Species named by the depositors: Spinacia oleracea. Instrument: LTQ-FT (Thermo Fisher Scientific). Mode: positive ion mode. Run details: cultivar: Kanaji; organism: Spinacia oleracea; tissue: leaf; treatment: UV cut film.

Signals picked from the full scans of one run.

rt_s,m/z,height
2854,552.842,1.5e4
2854,541.283,1.4e4
2854,1382.012,8.8e3
2854,1105.625,8.3e3
2856,691.052,1.7e4
2856,614.270,1.4e4
2856,502.584,1.0e4
2856,460.707,9.2e3
2856,1358.794,8.7e3
2856,249.174,8.5e3
2856,368.567,7.5e3
2857,817.560,2.5e4
2857,832.580,1.7e4
2859,335.259,1.1e4
2859,382.265,7.1e3
2861,1103.706,2.3e4
2861,617.422,1.8e4
2861,394.866,8.8e3
2863,747.481,2.1e4
2863,292.726,2.0e4
2863,764.506,1.3e4
2863,394.872,1.2e4
2863,425.248,1.1e4
2863,789.447,1.0e4
2863,373.752,1.0e4
2863,792.565,1.0e4
2863,1042.787,9.6e3
2863,249.174,9.1e3
2863,502.554,7.9e3
2863,292.730,7.3e3
2863,425.243,7.2e3
2865,729.496,2.4e4
2865,785.463,1.8e4
2865,195.154,1.5e4
2865,909.560,1.2e4
2865,311.995,8.5e3
2867,614.215,8.8e3
2867,921.325,8.6e3
2867,368.538,6.7e3
2867,864.586,6.6e3
2868,1041.784,1.5e4
2868,807.548,1.0e4
2868,307.227,8.1e3
2868,1101.643,7.2e3
2870,1122.542,2.2e4
2870,789.730,1.2e4
2870,425.252,1.0e4
2870,730.500,1.0e4
2870,1105.611,9.7e3
2870,460.690,8.3e3
2870,368.552,7.1e3
2872,1357.791,2.3e4
2872,691.020,1.6e4
2872,614.241,1.5e4
2872,552.819,1.4e4
2872,502.564,1.1e4
2872,394.875,1.1e4
2872,460.685,9.4e3
2874,1184.671,2.0e4
2876,1105.577,7.9e3
2876,307.227,6.7e3
2876,382.265,6.7e3
2878,350.118,1.1e4
2878,786.466,8.7e3
2879,1183.669,1.9e4
2879,1097.622,1.0e4
2879,583.416,9.6e3
2879,502.570,8.2e3
2881,691.026,1.6e4
2881,614.252,1.5e4
2881,552.827,1.3e4
2887,236.184,1.9e4
2887,789.742,1.1e4
2887,551.353,7.3e3
2889,394.883,7.6e3
2889,502.575,6.6e3
2893,691.036,1.1e4
2897,1105.597,6.9e3
2901,1381.981,6.9e3
2902,839.500,2.4e4
2902,236.184,1.6e4
2902,350.118,1.5e4
2902,614.233,1.1e4
2902,789.720,9.9e3
2902,921.336,7.7e3
2902,502.557,7.2e3
2906,691.048,1.0e4
2906,789.768,8.2e3
2906,551.353,7.8e3
2912,840.503,1.2e4
2912,691.032,9.5e3
2912,1104.616,9.2e3
2912,552.827,7.4e3
2915,552.841,9.1e3
2915,394.887,8.0e3
2915,425.263,7.1e3
2915,460.698,6.8e3
2919,236.184,1.7e4
2919,522.357,1.3e4
2919,541.282,1.2e4
